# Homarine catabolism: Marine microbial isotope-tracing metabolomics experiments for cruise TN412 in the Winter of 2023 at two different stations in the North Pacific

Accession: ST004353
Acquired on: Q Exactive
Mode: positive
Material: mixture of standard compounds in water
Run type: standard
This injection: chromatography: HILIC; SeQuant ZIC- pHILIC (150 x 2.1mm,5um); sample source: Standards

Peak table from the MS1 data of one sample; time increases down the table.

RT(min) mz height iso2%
11.19 112.051 5.4e4 -
11.19 105.070 4.9e4 -
11.19 340.348 2.4e4 -
11.20 135.048 2.0e5 -
11.20 140.082 1.3e5 -
11.20 137.082 1.3e5 -
11.20 102.067 1.2e5 -
11.20 126.066 1.1e5 -
11.20 128.082 8.2e4 -
11.20 87.092 6.5e4 -
11.20 100.040 5.8e4 -
11.20 60.058 3.9e4 -
11.20 88.051 3.6e4 -
11.20 63.064 2.8e4 -
11.22 91.055 1.2e5 -
11.22 187.984 5.3e4 -
11.22 190.019 2.5e4 -
11.23 207.029 9.3e4 -
11.23 291.017 3.0e4 -
11.23 273.006 3.0e4 -
11.23 127.112 2.6e4 -
11.25 288.035 1.1e5 -
11.25 229.010 1.0e5 -
11.25 314.033 8.3e4 -
11.25 246.022 7.4e4 -
11.25 251.037 6.6e4 -
11.25 251.985 5.2e4 -
11.25 376.015 3.1e4 -
11.25 352.979 2.9e4 -
11.25 338.056 2.8e4 -
11.26 167.049 8.1e4 -
11.26 108.012 4.0e4 -
11.26 398.020 3.8e4 -
11.26 127.021 3.6e4 -
11.26 354.013 3.1e4 -
11.26 459.984 2.7e4 -
11.26 151.035 2.6e4 -
11.28 110.072 2.3e5 -
11.28 143.082 2.1e5 -
11.28 137.082 1.8e5 -
11.28 97.077 1.7e5 -
11.28 140.082 1.7e5 -
11.28 148.004 1.7e5 -
11.28 135.048 1.6e5 -
11.28 122.072 1.5e5 -
11.28 123.067 1.4e5 -
11.28 136.087 9.9e4 -
11.28 95.050 8.6e4 -
11.28 151.098 8.5e4 -
11.28 169.986 8.0e4 -
11.28 156.077 7.4e4 -
11.28 149.082 7.2e4 -
11.28 227.976 7.0e4 -
11.28 294.988 7.0e4 -
11.28 124.051 6.8e4 -
11.28 176.093 6.3e4 -
11.28 191.015 4.9e4 -
11.28 153.077 4.1e4 -
11.28 112.175 3.8e4 -
11.28 304.012 3.6e4 -
11.28 166.071 2.8e4 -
11.28 262.986 2.8e4 -
11.28 181.123 2.7e4 -
11.29 189.018 2.2e5 -
11.29 149.117 3.3e4 -
11.29 150.027 2.9e4 -
11.29 67.042 2.7e4 -
11.29 112.421 2.6e4 -
11.31 287.001 8.0e4 -
11.31 232.042 6.5e4 -
11.31 204.996 5.4e4 -
11.32 290.033 3.5e4 -
11.32 288.998 2.7e4 -
11.34 297.049 3.3e4 -
11.35 113.109 9.2e4 -
11.35 77.039 4.1e4 -
11.37 99.532 3.6e4 -
11.37 141.005 2.7e4 -
11.37 111.117 2.5e4 -
11.37 163.033 2.4e4 -
11.37 239.964 2.4e4 -
11.39 95.050 1.1e5 -
11.39 83.038 2.8e4 -
11.40 60.058 4.7e4 -
11.40 241.004 3.9e4 -
11.43 140.004 1.1e5 -
11.43 112.062 4.7e4 -
11.43 178.963 2.9e4 -
11.45 239.985 5.5e4 -
11.45 198.008 4.1e4 -
11.45 236.953 3.3e4 -
11.45 215.164 2.7e4 -
11.45 162.929 2.5e4 -
11.46 94.546 7.5e4 -
11.46 220.133 5.4e4 -
11.46 333.086 4.4e4 -
11.46 220.920 3.3e4 -
11.46 171.138 3.0e4 -
11.48 122.007 2.4e5 -
11.48 212.074 7.2e4 -
11.48 221.023 4.2e4 -
11.48 382.130 3.1e4 -
11.48 214.971 2.6e4 -
11.49 135.102 2.7e4 -
11.52 110.072 2.3e5 -
11.52 97.077 2.2e5 -
11.52 143.082 2.1e5 -
11.52 135.048 2.0e5 -
11.52 137.082 1.9e5 -
11.52 140.082 1.8e5 -
11.52 122.072 1.7e5 -
11.52 117.066 1.2e5 -
11.52 151.042 1.2e5 -
11.52 123.067 1.1e5 -
11.52 126.066 1.1e5 -
11.52 151.098 1.0e5 -
11.52 87.092 9.5e4 -
11.52 99.067 9.0e4 -
11.52 136.087 8.9e4 -
11.52 149.082 8.6e4 -
11.52 150.078 8.0e4 -
11.52 128.082 7.2e4 -
11.52 138.066 7.2e4 -
11.52 114.066 7.1e4 -
11.52 165.114 6.3e4 -
11.52 103.087 6.3e4 -
11.52 152.082 6.0e4 -
11.52 138.055 5.6e4 -
11.52 60.058 5.6e4 -
11.52 116.082 5.5e4 -
11.52 87.056 5.3e4 -
11.52 142.061 5.1e4 -
11.52 127.087 4.6e4 -
11.52 96.056 4.5e4 -
11.52 111.092 4.5e4 -
11.52 124.051 4.3e4 -
11.52 108.056 4.2e4 -
11.52 195.088 3.7e4 -
11.52 69.045 3.5e4 -
11.52 234.134 3.0e4 -
11.52 139.050 3.0e4 -
11.52 163.033 3.0e4 -
11.52 117.102 2.9e4 -
11.52 93.045 2.9e4 -
11.52 89.035 2.6e4 -
11.52 195.123 2.4e4 -
11.52 72.045 2.4e4 -
11.54 213.094 3.0e4 -
11.54 314.001 2.8e4 -
11.54 470.936 2.5e4 -
11.56 345.940 2.9e4 -
11.57 94.546 6.8e4 -
11.57 386.966 3.9e4 -
11.57 114.128 3.1e4 -
11.57 140.107 2.6e4 -
11.57 157.097 2.6e4 -
11.59 184.090 5.0e4 -
11.59 90.526 4.0e4 -
11.59 199.181 2.8e4 -
11.59 284.988 2.7e4 -
11.60 91.055 1.4e5 -
11.60 355.368 2.5e4 -
11.62 77.039 4.0e4 -
11.62 246.091 3.9e4 -
11.63 252.078 1.3e5 -
11.63 293.092 1.1e5 -
11.63 274.274 5.4e4 -
11.63 198.124 4.1e4 -
11.63 257.267 3.3e4 -
11.65 127.033 1.1e5 -
11.65 292.058 6.3e4 -
11.65 110.027 5.8e4 -
11.65 122.072 4.6e4 -
11.65 261.102 4.2e4 -
11.65 160.074 3.7e4 -
11.65 351.082 3.2e4 -
11.65 244.075 3.1e4 -
11.66 94.546 7.3e4 -
11.66 231.093 6.6e4 -
11.66 370.046 6.1e4 -
11.66 201.117 3.5e4 -
11.66 255.091 2.9e4 -
11.66 340.348 2.6e4 -
11.68 102.092 1.5e5 -
11.68 219.048 8.8e4 -
11.68 232.984 2.7e4 -
11.68 270.076 2.4e4 -
11.69 75.056 2.0e5 -
11.69 102.055 1.3e5 -
11.69 113.110 9.0e4 -
11.69 246.110 3.7e4 -
11.71 95.050 1.1e5 -
11.71 80.050 5.7e4 -
11.71 182.027 3.0e4 -
11.73 260.062 5.2e4 -
11.73 282.044 5.1e4 -
11.73 84.045 3.3e4 -
11.73 112.175 2.9e4 -
11.74 60.058 5.3e4 -
11.74 141.005 3.0e4 -
